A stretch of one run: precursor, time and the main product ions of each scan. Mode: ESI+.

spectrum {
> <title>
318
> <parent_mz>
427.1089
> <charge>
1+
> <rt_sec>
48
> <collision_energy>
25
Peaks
mz = 280.0923, height = 100
mz = 221.0179, height = 48
mz = 191.0404, height = 24
mz = 176.0663, height = 15
mz = 164.0293, height = 14
mz = 162.0499, height = 6
mz = 104.1076, height = 41
mz = 96.9224, height = 13
}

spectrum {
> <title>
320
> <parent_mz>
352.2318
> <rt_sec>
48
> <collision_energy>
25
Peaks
mz = 352.2319, height = 100
mz = 292.1997, height = 59
mz = 249.1939, height = 18
mz = 226.0452, height = 5
mz = 226.0239, height = 1
mz = 223.0125, height = 1
mz = 176.0659, height = 1
mz = 158.9642, height = 1
mz = 90.9773, height = 2
mz = 80.9487, height = 2
}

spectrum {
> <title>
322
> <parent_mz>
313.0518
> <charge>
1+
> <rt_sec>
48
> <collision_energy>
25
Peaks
mz = 313.0515, height = 35
mz = 181.0098, height = 100
mz = 177.0693, height = 11
mz = 176.0658, height = 5
mz = 160.0346, height = 6
}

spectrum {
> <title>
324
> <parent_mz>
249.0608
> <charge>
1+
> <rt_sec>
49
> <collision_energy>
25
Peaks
mz = 249.0612, height = 100
mz = 191.0404, height = 3
mz = 117.9880, height = 1
mz = 112.8961, height = 2
}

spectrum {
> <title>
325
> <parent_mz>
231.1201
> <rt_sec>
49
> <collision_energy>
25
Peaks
mz = 231.1205, height = 100
mz = 171.0630, height = 1
mz = 86.0971, height = 1
}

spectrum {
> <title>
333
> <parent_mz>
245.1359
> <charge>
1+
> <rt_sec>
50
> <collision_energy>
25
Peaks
mz = 245.1361, height = 100
mz = 86.0973, height = 1
}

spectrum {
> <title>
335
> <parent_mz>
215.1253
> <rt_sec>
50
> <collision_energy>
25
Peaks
mz = 215.1696, height = 1
mz = 215.1255, height = 100
mz = 215.0104, height = 1
}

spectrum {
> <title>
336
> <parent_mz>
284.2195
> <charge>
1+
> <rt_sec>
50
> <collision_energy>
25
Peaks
mz = 284.2197, height = 100
mz = 152.0570, height = 1
}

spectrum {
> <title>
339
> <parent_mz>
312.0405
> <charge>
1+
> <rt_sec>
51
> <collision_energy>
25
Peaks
mz = 176.0660, height = 100
mz = 176.0083, height = 5
}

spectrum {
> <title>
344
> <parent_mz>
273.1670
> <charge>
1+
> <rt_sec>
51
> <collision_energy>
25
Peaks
mz = 273.2625, height = 1
mz = 273.2295, height = 1
mz = 273.1673, height = 100
mz = 273.1179, height = 1
mz = 273.1066, height = 1
}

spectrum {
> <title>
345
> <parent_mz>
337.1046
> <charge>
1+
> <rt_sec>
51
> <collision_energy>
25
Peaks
mz = 337.1043, height = 100
mz = 100.8561, height = 11
}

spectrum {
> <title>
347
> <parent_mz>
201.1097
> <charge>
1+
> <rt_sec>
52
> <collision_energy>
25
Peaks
mz = 201.1099, height = 100
mz = 119.0860, height = 1
mz = 102.0920, height = 1
mz = 89.0793, height = 1
mz = 88.0765, height = 1
mz = 81.0705, height = 2
}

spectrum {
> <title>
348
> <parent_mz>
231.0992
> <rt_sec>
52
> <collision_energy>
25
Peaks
mz = 231.0992, height = 100
mz = 225.2057, height = 5
mz = 191.8968, height = 5
mz = 132.1019, height = 5
mz = 123.9048, height = 5
mz = 86.0971, height = 11
}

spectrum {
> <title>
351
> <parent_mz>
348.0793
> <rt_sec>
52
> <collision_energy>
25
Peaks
mz = 280.0918, height = 51
mz = 274.8429, height = 19
mz = 254.1210, height = 17
mz = 223.2472, height = 19
mz = 221.0193, height = 27
mz = 174.9814, height = 18
mz = 136.0623, height = 100
}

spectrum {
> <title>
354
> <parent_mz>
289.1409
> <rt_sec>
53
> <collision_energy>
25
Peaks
mz = 289.1407, height = 100
mz = 187.0421, height = 1
mz = 126.4978, height = 1
mz = 104.6142, height = 1
mz = 97.4806, height = 3
}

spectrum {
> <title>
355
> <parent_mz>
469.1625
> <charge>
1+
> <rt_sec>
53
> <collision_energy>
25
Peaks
mz = 469.1627, height = 100
mz = 464.0035, height = 2
mz = 216.9679, height = 2
mz = 187.8491, height = 2
mz = 119.9804, height = 1
mz = 93.1302, height = 2
}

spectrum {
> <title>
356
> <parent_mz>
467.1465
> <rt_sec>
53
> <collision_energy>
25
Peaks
mz = 467.1454, height = 100
mz = 385.2750, height = 7
mz = 300.9255, height = 5
mz = 97.4810, height = 7
}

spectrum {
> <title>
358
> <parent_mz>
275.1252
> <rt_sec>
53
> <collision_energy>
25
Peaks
mz = 275.1255, height = 100
mz = 122.9247, height = 14
}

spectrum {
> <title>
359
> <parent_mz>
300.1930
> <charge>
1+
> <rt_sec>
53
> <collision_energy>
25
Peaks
mz = 300.1915, height = 100
mz = 216.1236, height = 18
mz = 187.2417, height = 12
mz = 164.0293, height = 16
mz = 94.0235, height = 11
}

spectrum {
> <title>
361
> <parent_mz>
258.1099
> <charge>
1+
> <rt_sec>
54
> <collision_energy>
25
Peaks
mz = 258.1108, height = 26
mz = 184.0734, height = 5
mz = 125.0002, height = 3
mz = 104.1075, height = 100
mz = 86.0972, height = 4
}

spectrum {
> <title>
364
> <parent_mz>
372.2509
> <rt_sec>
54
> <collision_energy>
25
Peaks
mz = 372.2486, height = 100
mz = 337.9555, height = 3
mz = 119.0859, height = 3
mz = 116.1607, height = 3
mz = 105.4996, height = 3
mz = 97.4825, height = 7
}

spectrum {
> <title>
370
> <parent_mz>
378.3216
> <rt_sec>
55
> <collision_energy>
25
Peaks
mz = 378.3205, height = 100
mz = 331.2638, height = 1
mz = 316.2847, height = 12
mz = 304.1931, height = 2
mz = 295.1916, height = 3
mz = 272.2585, height = 23
mz = 272.2321, height = 2
mz = 228.2326, height = 4
mz = 83.0207, height = 1
}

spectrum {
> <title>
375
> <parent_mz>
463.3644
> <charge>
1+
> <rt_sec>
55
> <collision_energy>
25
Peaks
mz = 88.1128, height = 100
}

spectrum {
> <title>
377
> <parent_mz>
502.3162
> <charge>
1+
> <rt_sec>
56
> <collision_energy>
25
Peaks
mz = 119.0859, height = 3
mz = 88.1127, height = 100
}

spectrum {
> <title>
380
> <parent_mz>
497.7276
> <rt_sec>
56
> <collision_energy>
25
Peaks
mz = 481.6623, height = 47
mz = 175.1774, height = 42
mz = 83.0610, height = 100
mz = 77.8900, height = 44
}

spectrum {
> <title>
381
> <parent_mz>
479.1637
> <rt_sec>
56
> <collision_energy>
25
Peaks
mz = 479.1646, height = 34
mz = 104.1345, height = 5
mz = 103.1315, height = 44
mz = 102.1283, height = 100
}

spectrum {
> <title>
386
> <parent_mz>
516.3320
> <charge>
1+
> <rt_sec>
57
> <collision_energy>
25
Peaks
mz = 119.0859, height = 10
mz = 102.1283, height = 100
mz = 85.1019, height = 4
}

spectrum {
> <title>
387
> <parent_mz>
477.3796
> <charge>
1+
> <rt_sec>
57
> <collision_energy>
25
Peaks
mz = 102.1283, height = 100
}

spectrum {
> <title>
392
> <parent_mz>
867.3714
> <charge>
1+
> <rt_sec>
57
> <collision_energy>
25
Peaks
mz = 453.1676, height = 100
}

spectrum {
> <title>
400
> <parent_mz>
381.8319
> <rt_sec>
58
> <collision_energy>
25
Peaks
mz = 236.5600, height = 45
mz = 226.7466, height = 41
mz = 198.5092, height = 39
mz = 163.6379, height = 38
mz = 119.0857, height = 91
mz = 97.4817, height = 100
mz = 76.6686, height = 43
}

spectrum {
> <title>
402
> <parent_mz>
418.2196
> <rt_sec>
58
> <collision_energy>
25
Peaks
mz = 122.0960, height = 4
mz = 121.0926, height = 24
mz = 120.0892, height = 92
mz = 119.0859, height = 100
}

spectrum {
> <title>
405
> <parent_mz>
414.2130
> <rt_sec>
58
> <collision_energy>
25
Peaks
mz = 414.2156, height = 100
mz = 119.0859, height = 78
}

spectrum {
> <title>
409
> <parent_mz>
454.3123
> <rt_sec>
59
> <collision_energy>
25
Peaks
mz = 119.0859, height = 100
}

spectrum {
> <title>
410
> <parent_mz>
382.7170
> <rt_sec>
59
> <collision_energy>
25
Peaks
mz = 259.9920, height = 26
mz = 210.8701, height = 23
mz = 188.0207, height = 23
mz = 119.0858, height = 100
mz = 106.0227, height = 24
}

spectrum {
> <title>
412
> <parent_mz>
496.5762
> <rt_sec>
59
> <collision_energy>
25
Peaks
mz = 414.1403, height = 64
mz = 285.0824, height = 58
mz = 89.0602, height = 100
}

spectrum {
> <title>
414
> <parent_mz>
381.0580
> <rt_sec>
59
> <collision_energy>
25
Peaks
mz = 177.1896, height = 73
mz = 161.7703, height = 73
mz = 153.4764, height = 84
mz = 119.0858, height = 100
mz = 113.9821, height = 66
mz = 96.4906, height = 66
mz = 76.3973, height = 88
}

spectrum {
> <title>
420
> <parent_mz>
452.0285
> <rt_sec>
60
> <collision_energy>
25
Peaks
mz = 356.8538, height = 48
mz = 261.5168, height = 47
mz = 155.6707, height = 45
mz = 119.0857, height = 70
mz = 97.4859, height = 49
mz = 97.4804, height = 100
}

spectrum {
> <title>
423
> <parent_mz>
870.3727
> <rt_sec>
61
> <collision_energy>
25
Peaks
mz = 456.1708, height = 86
mz = 455.1684, height = 100
mz = 454.1708, height = 45
mz = 453.1680, height = 20
mz = 194.1061, height = 3
}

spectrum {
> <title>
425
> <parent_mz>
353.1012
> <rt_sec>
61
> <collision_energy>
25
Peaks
mz = 145.8810, height = 90
mz = 104.8940, height = 85
mz = 102.9784, height = 87
mz = 78.0841, height = 100
}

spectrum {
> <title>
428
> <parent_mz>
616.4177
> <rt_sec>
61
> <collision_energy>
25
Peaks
mz = 202.2168, height = 100
mz = 98.7786, height = 6
mz = 97.4823, height = 12
}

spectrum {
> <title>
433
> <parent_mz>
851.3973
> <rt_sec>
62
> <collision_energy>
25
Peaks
mz = 437.1940, height = 100
}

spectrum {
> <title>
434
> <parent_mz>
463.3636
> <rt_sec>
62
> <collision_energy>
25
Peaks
mz = 120.0892, height = 3
mz = 119.0859, height = 4
mz = 88.1128, height = 100
}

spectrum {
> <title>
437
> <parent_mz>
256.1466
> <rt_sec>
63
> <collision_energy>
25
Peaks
mz = 102.0919, height = 100
mz = 88.0764, height = 87
}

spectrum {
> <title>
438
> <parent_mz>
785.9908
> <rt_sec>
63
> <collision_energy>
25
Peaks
mz = 684.1447, height = 100
mz = 379.5878, height = 83
mz = 269.4719, height = 81
mz = 150.8823, height = 80
mz = 108.9821, height = 83
mz = 97.4798, height = 100
mz = 93.5276, height = 77
}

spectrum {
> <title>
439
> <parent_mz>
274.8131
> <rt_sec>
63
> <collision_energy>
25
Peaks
mz = 256.2637, height = 100
mz = 106.0868, height = 81
mz = 88.0763, height = 68
}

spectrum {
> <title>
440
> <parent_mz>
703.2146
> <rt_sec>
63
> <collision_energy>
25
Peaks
mz = 461.0125, height = 45
mz = 353.1379, height = 55
mz = 321.3128, height = 54
mz = 270.0553, height = 47
mz = 119.0857, height = 100
}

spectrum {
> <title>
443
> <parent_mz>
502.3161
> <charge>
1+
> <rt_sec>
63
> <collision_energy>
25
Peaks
mz = 119.0858, height = 5
mz = 88.1127, height = 100
}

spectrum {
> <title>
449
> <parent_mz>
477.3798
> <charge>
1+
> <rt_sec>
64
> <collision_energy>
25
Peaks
mz = 102.1283, height = 100
}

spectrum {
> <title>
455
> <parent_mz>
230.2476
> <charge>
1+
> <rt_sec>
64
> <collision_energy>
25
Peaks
mz = 230.2481, height = 100
mz = 212.2374, height = 3
}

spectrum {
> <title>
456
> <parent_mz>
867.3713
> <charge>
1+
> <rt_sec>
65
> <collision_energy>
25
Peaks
mz = 453.1677, height = 100
}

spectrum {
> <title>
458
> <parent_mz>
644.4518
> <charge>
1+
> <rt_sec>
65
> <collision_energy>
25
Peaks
mz = 230.2481, height = 100
}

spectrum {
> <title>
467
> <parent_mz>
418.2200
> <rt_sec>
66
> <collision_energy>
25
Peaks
mz = 400.3768, height = 4
mz = 256.2634, height = 6
mz = 122.0959, height = 3
mz = 121.0926, height = 26
mz = 120.0893, height = 87
mz = 119.0859, height = 100
}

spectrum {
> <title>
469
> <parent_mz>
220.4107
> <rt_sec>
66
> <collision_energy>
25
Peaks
mz = 90.9771, height = 100
}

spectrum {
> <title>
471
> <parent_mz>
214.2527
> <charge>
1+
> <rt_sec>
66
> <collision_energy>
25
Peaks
mz = 214.2531, height = 100
mz = 214.2193, height = 1
mz = 214.2114, height = 1
mz = 214.0067, height = 1
}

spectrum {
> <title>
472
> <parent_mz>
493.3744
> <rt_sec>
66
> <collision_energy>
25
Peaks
mz = 102.1283, height = 100
}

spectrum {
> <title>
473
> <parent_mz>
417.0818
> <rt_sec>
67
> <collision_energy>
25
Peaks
mz = 121.0926, height = 16
mz = 120.0892, height = 64
mz = 119.0859, height = 100
}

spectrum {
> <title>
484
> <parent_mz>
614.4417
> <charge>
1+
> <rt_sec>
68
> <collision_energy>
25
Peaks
mz = 480.3304, height = 8
mz = 270.7714, height = 2
mz = 212.2333, height = 2
mz = 200.2375, height = 100
mz = 200.2009, height = 3
mz = 184.1813, height = 2
mz = 133.0864, height = 4
mz = 92.9259, height = 3
mz = 89.0605, height = 3
mz = 86.0842, height = 3
}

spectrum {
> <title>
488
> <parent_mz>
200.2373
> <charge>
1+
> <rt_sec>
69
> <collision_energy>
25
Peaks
mz = 200.2375, height = 100
mz = 85.1019, height = 2
}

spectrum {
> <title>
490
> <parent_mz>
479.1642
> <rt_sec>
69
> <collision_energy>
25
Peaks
mz = 479.1645, height = 32
mz = 419.1822, height = 6
mz = 373.3525, height = 8
mz = 340.2645, height = 5
mz = 311.0859, height = 6
mz = 171.9137, height = 4
mz = 88.1128, height = 100
}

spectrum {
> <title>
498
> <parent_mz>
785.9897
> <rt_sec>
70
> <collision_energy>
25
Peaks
mz = 707.3304, height = 100
mz = 266.7897, height = 87
mz = 240.5651, height = 87
mz = 181.2223, height = 82
mz = 97.4848, height = 93
mz = 96.8033, height = 86
mz = 79.8275, height = 85
}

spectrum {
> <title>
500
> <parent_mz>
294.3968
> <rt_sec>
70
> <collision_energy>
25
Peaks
mz = 277.2153, height = 33
mz = 227.1978, height = 24
mz = 133.0652, height = 100
mz = 117.1294, height = 22
}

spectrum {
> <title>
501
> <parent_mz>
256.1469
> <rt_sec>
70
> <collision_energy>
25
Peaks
mz = 88.0764, height = 100
}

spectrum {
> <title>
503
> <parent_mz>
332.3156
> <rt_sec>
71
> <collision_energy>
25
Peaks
mz = 332.3152, height = 100
mz = 270.2793, height = 21
mz = 87.0447, height = 62
}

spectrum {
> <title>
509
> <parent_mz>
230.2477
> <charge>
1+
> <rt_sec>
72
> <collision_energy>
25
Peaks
mz = 230.2481, height = 100
mz = 212.2374, height = 2
}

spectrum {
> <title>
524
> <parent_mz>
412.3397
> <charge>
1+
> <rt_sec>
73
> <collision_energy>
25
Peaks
mz = 412.3400, height = 100
mz = 103.0875, height = 1
mz = 103.0796, height = 1
}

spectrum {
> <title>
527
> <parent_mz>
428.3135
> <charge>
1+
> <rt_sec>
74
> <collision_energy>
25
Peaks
mz = 428.3141, height = 100
mz = 260.0345, height = 4
mz = 142.0816, height = 4
mz = 133.8866, height = 4
mz = 125.9564, height = 4
mz = 81.9869, height = 4
mz = 81.0056, height = 4
mz = 80.0735, height = 4
}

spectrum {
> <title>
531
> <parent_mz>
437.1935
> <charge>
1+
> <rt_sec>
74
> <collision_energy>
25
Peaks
mz = 437.1939, height = 100
mz = 303.1204, height = 2
}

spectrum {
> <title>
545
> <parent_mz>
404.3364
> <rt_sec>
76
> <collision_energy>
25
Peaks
mz = 262.2021, height = 35
mz = 246.2066, height = 44
mz = 244.1903, height = 14
mz = 228.1956, height = 13
mz = 200.2019, height = 6
mz = 186.1856, height = 100
mz = 88.0767, height = 9
}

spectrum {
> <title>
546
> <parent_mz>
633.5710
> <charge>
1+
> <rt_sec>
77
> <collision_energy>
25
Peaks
mz = 633.5725, height = 100
mz = 391.7910, height = 2
mz = 332.5199, height = 1
mz = 115.2302, height = 1
mz = 97.4821, height = 3
}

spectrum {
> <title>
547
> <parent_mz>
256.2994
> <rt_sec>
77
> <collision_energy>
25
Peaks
mz = 256.2998, height = 100
mz = 214.0875, height = 1
mz = 201.8323, height = 1
mz = 96.8790, height = 1
mz = 88.0763, height = 5
}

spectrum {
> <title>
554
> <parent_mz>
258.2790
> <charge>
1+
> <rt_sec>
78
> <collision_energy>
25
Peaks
mz = 258.2794, height = 100
mz = 240.2690, height = 2
}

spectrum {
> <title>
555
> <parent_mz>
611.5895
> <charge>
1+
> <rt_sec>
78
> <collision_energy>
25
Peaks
mz = 611.5906, height = 48
mz = 310.2915, height = 100
mz = 309.2957, height = 4
mz = 284.2946, height = 11
}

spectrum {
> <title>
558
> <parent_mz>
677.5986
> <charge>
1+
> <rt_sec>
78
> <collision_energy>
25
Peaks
mz = 677.5986, height = 100
mz = 491.4550, height = 3
mz = 310.2056, height = 3
mz = 162.0219, height = 2
mz = 105.0317, height = 2
}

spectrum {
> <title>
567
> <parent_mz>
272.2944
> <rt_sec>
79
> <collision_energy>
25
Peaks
mz = 272.2948, height = 100
mz = 254.2481, height = 19
mz = 214.0064, height = 2
mz = 93.0814, height = 1
}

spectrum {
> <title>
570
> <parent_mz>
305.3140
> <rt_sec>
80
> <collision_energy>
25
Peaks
mz = 305.3148, height = 100
mz = 287.3048, height = 2
mz = 201.9953, height = 1
mz = 199.1143, height = 1
}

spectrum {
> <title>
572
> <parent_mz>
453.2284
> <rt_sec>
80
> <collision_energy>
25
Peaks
mz = 137.0123, height = 6
mz = 102.1283, height = 100
mz = 97.4830, height = 10
}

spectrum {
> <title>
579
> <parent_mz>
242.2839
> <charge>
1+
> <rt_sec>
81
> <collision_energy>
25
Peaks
mz = 242.2843, height = 100
mz = 242.2440, height = 1
mz = 242.1201, height = 1
}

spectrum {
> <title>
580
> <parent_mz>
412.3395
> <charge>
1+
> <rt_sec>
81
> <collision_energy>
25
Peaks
mz = 412.3398, height = 100
mz = 238.4164, height = 3
mz = 178.0981, height = 2
mz = 144.8090, height = 2
mz = 97.4845, height = 3
}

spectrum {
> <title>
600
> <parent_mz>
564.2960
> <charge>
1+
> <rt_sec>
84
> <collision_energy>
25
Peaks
mz = 304.2938, height = 14
mz = 214.0190, height = 11
mz = 129.0542, height = 15
mz = 119.0859, height = 100
}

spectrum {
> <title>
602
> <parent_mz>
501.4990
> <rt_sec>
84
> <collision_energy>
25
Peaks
mz = 501.4991, height = 100
mz = 300.2916, height = 5
mz = 272.2592, height = 9
mz = 256.2630, height = 48
mz = 228.2319, height = 44
mz = 86.9092, height = 5
}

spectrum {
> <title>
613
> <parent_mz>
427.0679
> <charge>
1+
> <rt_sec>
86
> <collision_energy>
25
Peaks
mz = 283.1296, height = 47
mz = 279.0284, height = 57
mz = 176.9451, height = 47
mz = 154.1747, height = 44
mz = 92.0133, height = 46
mz = 89.0600, height = 46
mz = 88.1129, height = 100
}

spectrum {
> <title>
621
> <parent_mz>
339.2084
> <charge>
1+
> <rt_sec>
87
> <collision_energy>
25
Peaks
mz = 339.2092, height = 9
mz = 283.1460, height = 100
mz = 227.0833, height = 31
}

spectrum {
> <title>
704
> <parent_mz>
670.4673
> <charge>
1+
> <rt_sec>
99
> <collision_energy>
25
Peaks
mz = 670.4675, height = 61
mz = 580.9853, height = 10
mz = 580.9030, height = 17
mz = 536.3962, height = 100
mz = 402.3211, height = 14
mz = 384.4312, height = 8
mz = 256.2636, height = 39
mz = 107.1088, height = 7
mz = 94.9380, height = 7
}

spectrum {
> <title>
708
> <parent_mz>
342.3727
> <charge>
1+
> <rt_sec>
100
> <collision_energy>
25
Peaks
mz = 342.3733, height = 100
mz = 97.4842, height = 2
mz = 97.4783, height = 1
mz = 92.8985, height = 1
}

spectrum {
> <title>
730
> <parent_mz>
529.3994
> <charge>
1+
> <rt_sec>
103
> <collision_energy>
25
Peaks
mz = 529.3985, height = 2
mz = 184.0735, height = 100
mz = 86.0972, height = 4
}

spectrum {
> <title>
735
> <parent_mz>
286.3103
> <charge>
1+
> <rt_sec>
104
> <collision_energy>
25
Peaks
mz = 286.3105, height = 100
mz = 268.3000, height = 2
}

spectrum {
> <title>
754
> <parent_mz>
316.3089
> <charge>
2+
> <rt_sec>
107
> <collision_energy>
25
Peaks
mz = 493.4778, height = 22
mz = 492.4753, height = 100
mz = 316.3102, height = 32
mz = 266.8932, height = 6
mz = 259.7491, height = 3
mz = 140.1435, height = 47
mz = 97.4852, height = 3
mz = 97.4793, height = 3
}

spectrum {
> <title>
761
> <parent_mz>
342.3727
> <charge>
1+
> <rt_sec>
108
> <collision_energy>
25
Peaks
mz = 342.3732, height = 100
mz = 85.5897, height = 1
}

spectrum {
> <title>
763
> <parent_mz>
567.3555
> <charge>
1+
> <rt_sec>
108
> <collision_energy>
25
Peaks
mz = 567.3563, height = 15
mz = 508.2822, height = 27
mz = 162.9557, height = 4
mz = 104.1075, height = 100
mz = 86.0971, height = 16
}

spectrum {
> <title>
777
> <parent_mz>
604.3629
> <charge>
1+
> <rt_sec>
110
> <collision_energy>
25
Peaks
mz = 555.8593, height = 13
mz = 312.2479, height = 13
mz = 181.8261, height = 11
mz = 119.0859, height = 100
}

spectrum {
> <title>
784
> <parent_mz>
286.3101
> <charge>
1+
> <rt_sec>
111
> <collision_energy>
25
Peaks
mz = 286.3105, height = 100
mz = 268.2997, height = 2
}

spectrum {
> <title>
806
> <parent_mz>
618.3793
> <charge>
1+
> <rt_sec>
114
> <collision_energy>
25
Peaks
mz = 119.0860, height = 4
mz = 88.1127, height = 100
}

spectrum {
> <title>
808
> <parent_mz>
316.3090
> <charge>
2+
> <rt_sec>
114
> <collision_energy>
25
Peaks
mz = 493.4779, height = 19
mz = 492.4750, height = 100
mz = 450.4293, height = 3
mz = 316.3109, height = 34
mz = 312.7543, height = 2
mz = 266.8934, height = 5
mz = 140.1435, height = 49
mz = 97.4810, height = 8
mz = 86.1100, height = 3
}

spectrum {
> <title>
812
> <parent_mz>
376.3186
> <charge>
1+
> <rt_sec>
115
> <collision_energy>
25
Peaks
mz = 376.3186, height = 100
mz = 225.8544, height = 2
mz = 167.9772, height = 2
mz = 120.9314, height = 2
mz = 91.8909, height = 2
}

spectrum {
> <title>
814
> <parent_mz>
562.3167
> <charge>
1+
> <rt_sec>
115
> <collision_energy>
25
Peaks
mz = 531.2685, height = 5
mz = 416.2681, height = 4
mz = 398.1827, height = 5
mz = 263.1271, height = 12
mz = 238.7639, height = 4
mz = 133.0649, height = 13
mz = 119.0858, height = 100
}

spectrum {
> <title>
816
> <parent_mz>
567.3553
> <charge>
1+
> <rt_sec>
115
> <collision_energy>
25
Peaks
mz = 567.3555, height = 15
mz = 508.2820, height = 30
mz = 104.1075, height = 100
mz = 86.0971, height = 13
}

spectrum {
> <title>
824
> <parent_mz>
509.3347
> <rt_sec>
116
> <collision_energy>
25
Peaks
mz = 509.3368, height = 19
mz = 466.3602, height = 4
mz = 466.2926, height = 100
mz = 448.2814, height = 19
mz = 368.2875, height = 7
mz = 346.3350, height = 10
mz = 195.0030, height = 4
mz = 145.9981, height = 3
mz = 120.9662, height = 9
mz = 89.0603, height = 4
}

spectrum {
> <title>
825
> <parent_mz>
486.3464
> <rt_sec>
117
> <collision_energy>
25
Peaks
mz = 345.3265, height = 100
mz = 316.0472, height = 10
mz = 175.2636, height = 9
mz = 133.0035, height = 9
mz = 124.3254, height = 9
mz = 109.2676, height = 10
mz = 103.3982, height = 9
mz = 97.4801, height = 11
mz = 80.1314, height = 11
}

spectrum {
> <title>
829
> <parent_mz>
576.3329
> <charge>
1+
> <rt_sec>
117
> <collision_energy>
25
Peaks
mz = 571.5369, height = 5
mz = 365.7330, height = 5
mz = 263.1277, height = 11
mz = 168.9996, height = 4
mz = 133.0649, height = 14
mz = 119.0858, height = 100
}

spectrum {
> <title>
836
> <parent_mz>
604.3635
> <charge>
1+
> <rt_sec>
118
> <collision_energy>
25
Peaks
mz = 353.1399, height = 51
mz = 331.6282, height = 46
mz = 255.2887, height = 42
mz = 228.7111, height = 43
mz = 133.3019, height = 47
mz = 119.0856, height = 60
mz = 97.4812, height = 100
mz = 86.8150, height = 46
}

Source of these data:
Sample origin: Homo sapiens
Instrument: Thermo Q Exactive Orbitrap
Sample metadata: a blank or control run
Extract: methanol-chloroform lipid extraction
Genotype: control shRNA (shNC)
Method: positive ion mode
Material: renal cancer cells
Medium: DMEM with 10% fetal bovine serum
Strain: RCC4
Data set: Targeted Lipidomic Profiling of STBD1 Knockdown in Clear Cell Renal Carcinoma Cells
